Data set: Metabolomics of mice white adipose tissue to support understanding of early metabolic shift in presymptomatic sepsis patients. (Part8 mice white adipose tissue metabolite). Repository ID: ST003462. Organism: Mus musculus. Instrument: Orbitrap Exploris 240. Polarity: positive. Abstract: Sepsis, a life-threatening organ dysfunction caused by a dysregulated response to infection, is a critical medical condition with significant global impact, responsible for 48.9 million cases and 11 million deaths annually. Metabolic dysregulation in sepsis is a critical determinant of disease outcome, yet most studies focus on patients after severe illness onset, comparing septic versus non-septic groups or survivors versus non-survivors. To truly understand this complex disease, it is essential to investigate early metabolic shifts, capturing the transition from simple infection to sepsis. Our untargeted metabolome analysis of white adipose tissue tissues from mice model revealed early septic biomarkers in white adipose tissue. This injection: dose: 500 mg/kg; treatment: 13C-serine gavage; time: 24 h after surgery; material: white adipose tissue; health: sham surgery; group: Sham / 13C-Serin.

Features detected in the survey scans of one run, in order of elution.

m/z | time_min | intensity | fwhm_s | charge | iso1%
281.187 | 5.21 | 2.9e5 | 3 | - | -
421.278 | 5.21 | 2.6e5 | 3 | 2 | 46
451.778 | 5.21 | 1.8e5 | 3 | - | -
495.271 | 5.21 | 1.6e5 | 3 | - | -
66.782 | 5.21 | 1.5e5 | 3 | - | -
618.670 | 5.21 | 1.5e5 | 3 | - | -
362.086 | 5.23 | 1.4e6 | 3 | - | -
208.133 | 5.23 | 1.1e6 | 5 | 1 | 12
373.185 | 5.23 | 9.2e5 | 3 | 2 | 42
244.191 | 5.23 | 5.8e5 | 3 | - | -
308.698 | 5.23 | 4.3e5 | 3 | - | -
351.203 | 5.23 | 3.1e5 | 4 | - | -
292.129 | 5.23 | 2.9e5 | 3 | - | -
293.113 | 5.23 | 2.7e5 | 3 | - | -
393.144 | 5.23 | 2.6e5 | 3 | - | -
736.434 | 5.23 | 2.4e5 | 3 | - | -
644.300 | 5.23 | 2.2e5 | 3 | - | -
736.291 | 5.23 | 2.1e5 | 3 | - | -
464.505 | 5.23 | 1.8e5 | 3 | - | -
644.256 | 5.23 | 1.8e5 | 5 | - | -
388.219 | 5.23 | 1.7e5 | 3 | - | -
86.096 | 5.24 | 1.3e6 | 3 | - | -
276.144 | 5.24 | 1.0e6 | 3 | - | -
331.234 | 5.24 | 5.3e5 | 3 | - | -
609.703 | 5.24 | 2.2e5 | 3 | 3 | 106
272.124 | 5.24 | 2.0e5 | 3 | - | -
736.148 | 5.24 | 1.6e5 | 5 | - | -
644.382 | 5.24 | 1.6e5 | 5 | - | -
480.256 | 5.24 | 1.6e5 | 3 | - | -
211.105 | 5.25 | 3.5e5 | 3 | - | -
605.704 | 5.25 | 3.0e5 | 3 | 3 | 84
522.283 | 5.25 | 1.7e5 | 3 | - | -
577.069 | 5.25 | 1.6e5 | 3 | - | -
535.201 | 5.26 | 9.4e5 | 3 | - | -
80.049 | 5.26 | 7.9e5 | 120 | - | -
306.060 | 5.26 | 6.6e5 | 3 | - | -
380.185 | 5.26 | 6.1e5 | 3 | 2 | 45
153.041 | 5.26 | 5.2e5 | 3 | - | -
153.054 | 5.26 | 5.2e5 | 3 | - | -
160.076 | 5.26 | 4.1e5 | 3 | - | -
549.617 | 5.26 | 3.6e5 | 3 | 3 | 84
135.030 | 5.26 | 2.9e5 | 3 | - | -
457.241 | 5.26 | 2.3e5 | 3 | - | -
324.192 | 5.26 | 1.9e5 | 2 | - | -
239.648 | 5.26 | 1.7e5 | 3 | - | -
219.134 | 5.27 | 1.5e6 | 3 | - | -
260.161 | 5.27 | 1.3e6 | 3 | - | -
625.131 | 5.27 | 8.9e5 | 3 | - | -
624.880 | 5.27 | 7.2e5 | 3 | 2 | 93
283.129 | 5.27 | 5.3e5 | 3 | - | -
171.113 | 5.27 | 4.9e5 | 3 | - | -
282.142 | 5.27 | 4.2e5 | 3 | - | -
500.306 | 5.27 | 4.0e5 | 3 | - | -
331.198 | 5.27 | 3.4e5 | 3 | - | -
625.632 | 5.27 | 3.1e5 | 3 | - | -
500.106 | 5.27 | 3.1e5 | 2 | - | -
500.507 | 5.27 | 2.9e5 | 2 | - | -
165.031 | 5.27 | 2.9e5 | 8 | - | -
833.172 | 5.27 | 2.3e5 | 3 | - | -
115.075 | 5.27 | 2.1e5 | 30 | - | -
120.066 | 5.27 | 1.9e5 | 3 | - | -
359.240 | 5.29 | 8.5e5 | 4 | 1 | 16
450.725 | 5.29 | 7.2e5 | 3 | 2 | 51
260.197 | 5.29 | 6.2e5 | 3 | - | -
240.102 | 5.29 | 5.5e5 | 3 | - | -
333.192 | 5.29 | 4.1e5 | 3 | - | -
374.200 | 5.29 | 3.0e5 | 3 | 2 | 36
462.269 | 5.29 | 2.0e5 | 3 | - | -
243.170 | 5.29 | 1.7e5 | 3 | - | -
346.197 | 5.30 | 1.2e6 | 3 | 1 | 15
372.206 | 5.30 | 1.1e6 | 3 | 2 | 36
235.111 | 5.30 | 9.1e5 | 3 | - | -
120.081 | 5.30 | 2.4e5 | 3 | - | -
363.170 | 5.30 | 1.6e5 | 3 | - | -
488.283 | 5.31 | 1.3e6 | 3 | 1 | 24
239.137 | 5.31 | 5.3e5 | 3 | - | -
387.272 | 5.31 | 3.5e5 | 3 | - | -
331.234 | 5.31 | 2.8e5 | 3 | - | -
376.171 | 5.31 | 2.5e5 | 3 | - | -
349.154 | 5.31 | 2.3e5 | 3 | - | -
229.663 | 5.31 | 2.2e5 | 3 | - | -
492.777 | 5.31 | 1.7e5 | 3 | - | -
375.239 | 5.33 | 4.8e5 | 3 | - | -
430.277 | 5.33 | 2.8e5 | 3 | - | -
361.245 | 5.33 | 2.2e5 | 3 | - | -
450.248 | 5.33 | 2.2e5 | 3 | - | -
402.246 | 5.33 | 2.1e5 | 3 | - | -
423.259 | 5.33 | 1.9e5 | 3 | - | -
450.269 | 5.33 | 1.8e5 | 3 | - | -
356.193 | 5.33 | 1.7e5 | 3 | - | -
192.138 | 5.34 | 9.8e5 | 5 | 1 | 12
302.196 | 5.34 | 8.8e5 | 3 | - | -
323.039 | 5.34 | 7.0e5 | 3 | - | -
274.140 | 5.34 | 6.6e5 | 3 | - | -
539.326 | 5.34 | 5.8e5 | 3 | 3 | 80
133.049 | 5.34 | 5.2e5 | 3 | - | -
474.249 | 5.34 | 5.1e5 | 3 | 1 | 30
476.265 | 5.34 | 4.5e5 | 3 | - | -
405.727 | 5.34 | 4.3e5 | 3 | - | -
419.253 | 5.34 | 4.1e5 | 3 | - | -
301.679 | 5.34 | 3.9e5 | 3 | - | -
161.092 | 5.34 | 3.7e5 | 3 | - | -
459.754 | 5.34 | 3.7e5 | 3 | - | -
602.350 | 5.34 | 2.9e5 | 3 | - | -
451.266 | 5.34 | 2.8e5 | 3 | - | -
154.025 | 5.34 | 2.7e5 | 2 | - | -
836.997 | 5.34 | 2.7e5 | 3 | 2 | 103
136.014 | 5.34 | 2.5e5 | 2 | - | -
576.307 | 5.34 | 2.5e5 | 3 | - | -
419.002 | 5.34 | 2.5e5 | 3 | 2 | 54
348.176 | 5.34 | 2.0e5 | 3 | - | -
154.038 | 5.34 | 1.9e5 | 3 | - | -
534.283 | 5.34 | 1.8e5 | 3 | - | -
388.256 | 5.34 | 1.8e5 | 3 | - | -
362.086 | 5.35 | 1.4e6 | 3 | - | -
608.706 | 5.35 | 1.2e6 | 3 | 3 | 102
630.167 | 5.35 | 1.1e6 | 3 | - | -
479.788 | 5.35 | 8.9e5 | 3 | 2 | 53
215.139 | 5.35 | 8.7e5 | 7 | 1 | 12
445.196 | 5.35 | 7.0e5 | 2 | 2 | 43
311.124 | 5.35 | 6.3e5 | 3 | - | -
359.229 | 5.35 | 6.2e5 | 3 | - | -
586.362 | 5.35 | 6.1e5 | 3 | 2 | 57
293.113 | 5.35 | 5.6e5 | 3 | - | -
297.108 | 5.35 | 4.9e5 | 3 | - | -
389.251 | 5.35 | 4.5e5 | 3 | - | -
446.016 | 5.35 | 3.3e5 | 2 | - | -
292.133 | 5.35 | 2.8e5 | 3 | - | -
368.073 | 5.35 | 2.8e5 | 3 | - | -
391.243 | 5.35 | 2.6e5 | 3 | - | -
345.225 | 5.35 | 2.6e5 | 3 | - | -
292.169 | 5.35 | 2.3e5 | 3 | - | -
434.730 | 5.35 | 2.1e5 | 3 | - | -
317.182 | 5.35 | 1.6e5 | 3 | - | -
375.188 | 5.35 | 1.5e5 | 3 | - | -
201.123 | 5.36 | 8.9e5 | 3 | - | -
235.658 | 5.36 | 8.8e5 | 3 | - | -
338.859 | 5.36 | 6.5e5 | 3 | 3 | 57
279.134 | 5.36 | 4.3e5 | 2 | - | -
470.309 | 5.36 | 4.2e5 | 3 | - | -
335.675 | 5.36 | 3.8e5 | 3 | - | -
373.281 | 5.36 | 3.6e5 | 2 | - | -
294.689 | 5.36 | 2.9e5 | 2 | - | -
515.319 | 5.36 | 2.5e5 | 3 | - | -
567.005 | 5.36 | 2.3e5 | 3 | 3 | 94
276.108 | 5.36 | 2.1e5 | 10 | - | -
316.127 | 5.36 | 2.0e5 | 3 | - | -
507.785 | 5.36 | 1.7e5 | 3 | - | -
445.008 | 5.36 | 1.6e5 | 3 | - | -
442.272 | 5.36 | 1.6e5 | 3 | - | -
397.748 | 5.36 | 1.5e5 | 3 | - | -
290.171 | 5.37 | 1.1e6 | 3 | - | -
416.262 | 5.37 | 7.8e5 | 3 | 1 | 20
352.198 | 5.37 | 7.0e5 | 3 | - | -
376.682 | 5.37 | 5.3e5 | 3 | - | -
312.153 | 5.37 | 3.4e5 | 2 | - | -
362.211 | 5.37 | 3.3e5 | 3 | - | -
314.698 | 5.37 | 2.5e5 | 3 | - | -
264.652 | 5.37 | 2.2e5 | 3 | - | -
290.160 | 5.37 | 2.2e5 | 3 | - | -
389.238 | 5.37 | 1.9e5 | 3 | - | -
563.006 | 5.37 | 1.6e5 | 3 | - | -
325.685 | 5.37 | 1.5e5 | 3 | - | -
488.247 | 5.38 | 4.5e5 | 3 | - | -
250.144 | 5.38 | 2.6e5 | 6 | - | -
293.162 | 5.38 | 2.5e5 | 3 | - | -
415.699 | 5.38 | 2.5e5 | 2 | - | -
220.146 | 5.38 | 2.5e5 | 3 | - | -
276.180 | 5.38 | 1.9e5 | 3 | - | -
468.785 | 5.38 | 1.6e5 | 3 | - | -
150.055 | 5.39 | 8.1e5 | 3 | - | -
459.254 | 5.39 | 5.8e5 | 3 | 1 | 19
519.260 | 5.39 | 3.8e5 | 3 | - | -
624.711 | 5.39 | 3.6e5 | 3 | 3 | 123
182.081 | 5.39 | 2.5e5 | 3 | - | -
101.060 | 5.39 | 2.0e5 | 8 | - | -
425.197 | 5.39 | 1.6e5 | 3 | - | -
315.706 | 5.39 | 1.5e5 | 3 | - | -
375.235 | 5.40 | 7.5e5 | 3 | 1 | 17
403.225 | 5.40 | 4.5e5 | 2 | 2 | 45
397.172 | 5.40 | 2.4e5 | 3 | - | -
584.297 | 5.40 | 1.8e5 | 3 | - | -
485.359 | 5.42 | 1.6e6 | 3 | 1 | 28
411.745 | 5.42 | 8.3e5 | 3 | 2 | 44
403.267 | 5.42 | 6.9e5 | 3 | - | -
404.214 | 5.42 | 3.3e5 | 3 | - | -
474.267 | 5.42 | 1.9e5 | 3 | - | -
407.229 | 5.42 | 1.7e5 | 5 | - | -
144.066 | 5.43 | 3.2e5 | 3 | - | -
452.252 | 5.43 | 2.3e5 | 3 | - | -
372.687 | 5.43 | 1.8e5 | 3 | - | -
337.080 | 5.44 | 1.4e6 | 3 | - | -
309.161 | 5.44 | 1.2e6 | 3 | 2 | 33
235.111 | 5.44 | 1.0e6 | 3 | 1 | 10
81.033 | 5.44 | 7.6e5 | 3 | - | -
113.000 | 5.44 | 6.4e5 | 3 | - | -
354.106 | 5.44 | 4.4e5 | 3 | - | -
127.050 | 5.44 | 4.0e5 | 3 | - | -
466.775 | 5.44 | 3.5e5 | 3 | - | -
279.137 | 5.44 | 3.3e5 | 3 | - | -
393.250 | 5.44 | 3.3e5 | 3 | - | -
391.896 | 5.44 | 2.8e5 | 3 | - | -
359.062 | 5.44 | 2.5e5 | 3 | - | -
437.207 | 5.44 | 2.4e5 | 3 | - | -
369.698 | 5.44 | 2.0e5 | 3 | - | -
239.043 | 5.44 | 1.9e5 | 3 | - | -
467.741 | 5.44 | 1.9e5 | 3 | - | -
388.255 | 5.44 | 1.9e5 | 3 | - | -
617.315 | 5.44 | 1.8e5 | 3 | - | -
457.762 | 5.45 | 1.0e6 | 3 | 2 | 54
116.071 | 5.45 | 7.4e5 | 3 | - | -
298.115 | 5.45 | 5.4e5 | 3 | - | -
318.202 | 5.45 | 4.2e5 | 3 | - | -
186.056 | 5.45 | 1.9e5 | 3 | - | -
627.825 | 5.45 | 1.9e5 | 3 | - | -
241.118 | 5.45 | 1.9e5 | 3 | - | -
373.207 | 5.45 | 1.6e5 | 5 | - | -
281.113 | 5.46 | 1.2e6 | 3 | 1 | 16
443.279 | 5.46 | 5.3e5 | 3 | 2 | 53
274.091 | 5.46 | 3.2e5 | 3 | - | -
391.237 | 5.46 | 2.6e5 | 3 | - | -
659.362 | 5.46 | 2.2e5 | 3 | - | -
332.181 | 5.46 | 1.8e5 | 3 | - | -
288.203 | 5.47 | 1.5e6 | 3 | 1 | 14
265.195 | 5.47 | 1.4e6 | 3 | 2 | 28
429.734 | 5.47 | 6.8e5 | 3 | 2 | 40
138.128 | 5.47 | 2.8e5 | 4 | - | -
522.650 | 5.47 | 2.7e5 | 3 | 3 | 94
551.319 | 5.47 | 2.2e5 | 3 | - | -
361.198 | 5.48 | 4.9e5 | 3 | - | -
340.198 | 5.48 | 4.4e5 | 3 | - | -
529.382 | 5.48 | 3.7e5 | 3 | - | -
691.832 | 5.48 | 2.4e5 | 5 | - | -
691.545 | 5.48 | 1.9e5 | 3 | - | -
252.159 | 5.49 | 5.8e5 | 6 | 1 | 16
393.224 | 5.49 | 5.8e5 | 3 | - | -
401.287 | 5.49 | 5.3e5 | 3 | - | -
331.234 | 5.49 | 3.8e5 | 3 | - | -
806.801 | 5.49 | 3.1e5 | 4 | - | -
414.264 | 5.49 | 2.8e5 | 3 | - | -
239.149 | 5.49 | 2.2e5 | 4 | - | -
691.688 | 5.49 | 2.1e5 | 4 | - | -
807.136 | 5.49 | 2.1e5 | 5 | - | -
806.635 | 5.49 | 1.9e5 | 5 | 3 | 186
614.334 | 5.49 | 1.6e5 | 3 | - | -
161.092 | 5.49 | 1.5e5 | 2 | - | -
288.192 | 5.50 | 5.4e5 | 3 | - | -
433.751 | 5.50 | 4.9e5 | 3 | - | -
310.140 | 5.50 | 4.3e5 | 2 | - | -
439.241 | 5.50 | 3.7e5 | 3 | 2 | 41
634.374 | 5.50 | 3.5e5 | 3 | - | -
320.174 | 5.50 | 3.1e5 | 3 | - | -
402.235 | 5.50 | 2.8e5 | 3 | - | -
472.275 | 5.50 | 2.6e5 | 5 | - | -
496.628 | 5.50 | 2.2e5 | 4 | 3 | 141
967.758 | 5.50 | 2.0e5 | 3 | - | -
574.313 | 5.52 | 1.5e6 | 3 | 1 | 37
274.061 | 5.52 | 1.2e6 | 3 | 1 | 11
401.185 | 5.52 | 1.0e6 | 3 | - | -
219.134 | 5.52 | 7.6e5 | 3 | - | -
685.644 | 5.52 | 6.9e5 | 3 | - | -
274.140 | 5.52 | 5.3e5 | 3 | - | -
744.438 | 5.52 | 4.7e5 | 3 | - | -
370.208 | 5.52 | 4.3e5 | 3 | - | -
303.166 | 5.52 | 4.1e5 | 3 | - | -
598.841 | 5.52 | 3.7e5 | 3 | - | -
133.061 | 5.52 | 3.7e5 | 3 | - | -
325.148 | 5.52 | 3.5e5 | 3 | - | -
459.256 | 5.52 | 3.2e5 | 3 | - | -
296.122 | 5.52 | 2.5e5 | 3 | - | -
582.013 | 5.52 | 2.3e5 | 3 | 3 | 73
402.271 | 5.52 | 2.2e5 | 4 | - | -
548.516 | 5.52 | 2.0e5 | 3 | - | -
362.192 | 5.52 | 1.8e5 | 3 | - | -
548.314 | 5.52 | 1.7e5 | 4 | - | -
129.128 | 5.52 | 1.7e5 | 3 | - | -
664.172 | 5.53 | 1.6e6 | 3 | 1 | 30
243.097 | 5.53 | 1.4e6 | 3 | - | -
507.170 | 5.53 | 1.3e6 | 3 | - | -
643.275 | 5.53 | 1.3e6 | 3 | - | -
156.104 | 5.53 | 1.0e6 | 3 | - | -
573.306 | 5.53 | 9.6e5 | 3 | - | -
347.265 | 5.53 | 9.5e5 | 3 | - | -
137.087 | 5.53 | 8.6e5 | 3 | - | -
126.118 | 5.53 | 7.7e5 | 3 | - | -
685.393 | 5.53 | 7.5e5 | 3 | 2 | 42
175.134 | 5.53 | 5.6e5 | 3 | - | -
81.033 | 5.53 | 4.6e5 | 3 | - | -
685.143 | 5.53 | 4.3e5 | 3 | 1 | 44
359.228 | 5.53 | 4.3e5 | 3 | - | -
138.093 | 5.53 | 4.2e5 | 3 | - | -
470.146 | 5.53 | 4.1e5 | 3 | - | -
99.044 | 5.53 | 3.2e5 | 3 | - | -
109.092 | 5.53 | 3.0e5 | 3 | - | -
231.134 | 5.53 | 2.8e5 | 3 | - | -
664.249 | 5.53 | 2.7e5 | 3 | - | -
642.269 | 5.53 | 2.7e5 | 3 | - | -
357.213 | 5.53 | 2.5e5 | 3 | - | -
547.305 | 5.53 | 2.5e5 | 2 | - | -
718.092 | 5.53 | 2.2e5 | 3 | - | -
365.182 | 5.53 | 2.2e5 | 3 | - | -
663.362 | 5.53 | 2.2e5 | 5 | 2 | 72
136.081 | 5.53 | 2.0e5 | 3 | - | -
403.185 | 5.53 | 1.8e5 | 3 | - | -
548.718 | 5.53 | 1.7e5 | 3 | - | -
474.256 | 5.53 | 1.7e5 | 3 | - | -
400.178 | 5.53 | 1.7e5 | 3 | - | -
970.963 | 5.53 | 1.6e5 | 3 | - | -
221.095 | 5.54 | 1.3e6 | 3 | - | -
232.154 | 5.54 | 1.1e6 | 3 | - | -
274.212 | 5.54 | 8.9e5 | 3 | - | -
360.213 | 5.54 | 6.9e5 | 3 | - | -
567.877 | 5.54 | 6.6e5 | 3 | 2 | 65
281.053 | 5.54 | 3.9e5 | 3 | - | -
485.188 | 5.54 | 3.8e5 | 3 | - | -
117.055 | 5.54 | 3.6e5 | 3 | - | -
172.124 | 5.54 | 2.4e5 | 3 | - | -
409.208 | 5.54 | 1.8e5 | 3 | - | -
251.106 | 5.55 | 5.3e5 | 2 | - | -
456.251 | 5.55 | 4.9e5 | 3 | - | -
276.155 | 5.55 | 3.4e5 | 3 | - | -
318.166 | 5.55 | 1.7e5 | 3 | - | -
233.150 | 5.56 | 1.6e6 | 3 | - | -
171.113 | 5.56 | 6.8e5 | 3 | - | -
227.139 | 5.56 | 4.8e5 | 3 | - | -
317.182 | 5.56 | 3.7e5 | 3 | - | -
209.102 | 5.56 | 3.4e5 | 4 | - | -
134.081 | 5.56 | 2.7e5 | 2 | - | -
474.303 | 5.56 | 2.5e5 | 5 | - | -
157.097 | 5.56 | 2.3e5 | 2 | - | -
331.198 | 5.56 | 2.2e5 | 3 | - | -
395.229 | 5.56 | 2.0e5 | 2 | - | -
669.393 | 5.56 | 1.9e5 | 4 | - | -
486.304 | 5.56 | 1.7e5 | 3 | - | -
393.134 | 5.56 | 1.6e5 | 2 | - | -
613.331 | 5.56 | 1.6e5 | 3 | - | -
188.068 | 5.57 | 1.5e6 | 3 | - | -
149.060 | 5.57 | 1.5e6 | 3 | 1 | 9
131.049 | 5.57 | 1.0e6 | 3 | - | -
266.011 | 5.57 | 8.7e5 | 3 | - | -
421.256 | 5.57 | 7.9e5 | 3 | - | -
385.085 | 5.57 | 5.6e5 | 3 | - | -
638.971 | 5.57 | 4.9e5 | 3 | 3 | 97
246.145 | 5.57 | 4.3e5 | 4 | - | -
331.234 | 5.57 | 4.2e5 | 3 | - | -
103.054 | 5.57 | 4.1e5 | 3 | - | -
418.266 | 5.57 | 3.7e5 | 3 | - | -
575.846 | 5.57 | 2.9e5 | 3 | - | -
304.187 | 5.57 | 2.7e5 | 3 | - | -
100.076 | 5.57 | 2.6e5 | 13 | - | -
439.563 | 5.57 | 2.3e5 | 3 | 3 | 45
470.248 | 5.57 | 1.9e5 | 3 | - | -
518.950 | 5.57 | 1.8e5 | 3 | 3 | 76
107.049 | 5.57 | 1.8e5 | 3 | - | -
577.308 | 5.57 | 1.8e5 | 3 | - | -
451.230 | 5.57 | 1.7e5 | 5 | - | -
349.154 | 5.58 | 8.3e5 | 3 | - | -
604.331 | 5.58 | 7.4e5 | 3 | 3 | 113
487.257 | 5.58 | 5.0e5 | 3 | 2 | 49
658.841 | 5.58 | 4.9e5 | 3 | - | -
322.687 | 5.58 | 4.2e5 | 3 | - | -
247.111 | 5.58 | 3.8e5 | 11 | - | -
453.500 | 5.58 | 3.6e5 | 3 | - | -
306.148 | 5.58 | 3.3e5 | 3 | - | -
453.750 | 5.58 | 3.0e5 | 3 | - | -
538.298 | 5.58 | 2.8e5 | 3 | - | -
405.228 | 5.58 | 2.7e5 | 3 | - | -
329.224 | 5.58 | 2.5e5 | 3 | - | -
623.338 | 5.58 | 2.3e5 | 3 | 3 | 107
208.133 | 5.58 | 2.1e5 | 5 | - | -
514.339 | 5.58 | 1.7e5 | 3 | 3 | 64
432.282 | 5.58 | 1.6e5 | 4 | - | -
345.213 | 5.58 | 1.5e5 | 3 | - | -
361.245 | 5.59 | 7.3e5 | 3 | - | -
373.256 | 5.59 | 7.3e5 | 3 | - | -
524.265 | 5.59 | 4.8e5 | 3 | 2 | 58
384.772 | 5.59 | 4.6e5 | 3 | 2 | 64
479.225 | 5.59 | 3.7e5 | 3 | - | -
150.058 | 5.59 | 3.6e5 | 3 | - | -
361.208 | 5.59 | 3.4e5 | 3 | - | -
304.150 | 5.59 | 2.3e5 | 3 | - | -
393.250 | 5.59 | 2.3e5 | 3 | - | -
775.646 | 5.59 | 2.2e5 | 3 | - | -
410.192 | 5.59 | 2.1e5 | 4 | - | -
136.112 | 5.59 | 2.0e5 | 6 | - | -
567.660 | 5.59 | 1.9e5 | 3 | 3 | 71
430.278 | 5.59 | 1.9e5 | 4 | - | -
619.900 | 5.59 | 1.6e5 | 3 | - | -
413.602 | 5.60 | 7.1e5 | 3 | 3 | 66
555.307 | 5.60 | 4.2e5 | 3 | 1 | 19
221.170 | 5.60 | 2.7e5 | 3 | - | -
487.295 | 5.60 | 1.7e5 | 5 | - | -
288.192 | 5.61 | 7.3e5 | 3 | - | -
337.193 | 5.61 | 5.1e5 | 3 | 2 | 37
300.217 | 5.61 | 3.3e5 | 3 | - | -
542.330 | 5.61 | 2.7e5 | 3 | 1 | 28
515.780 | 5.61 | 2.4e5 | 3 | 2 | 67
541.759 | 5.61 | 2.3e5 | 3 | - | -
213.160 | 5.61 | 1.9e5 | 4 | - | -
457.793 | 5.61 | 1.8e5 | 3 | - | -
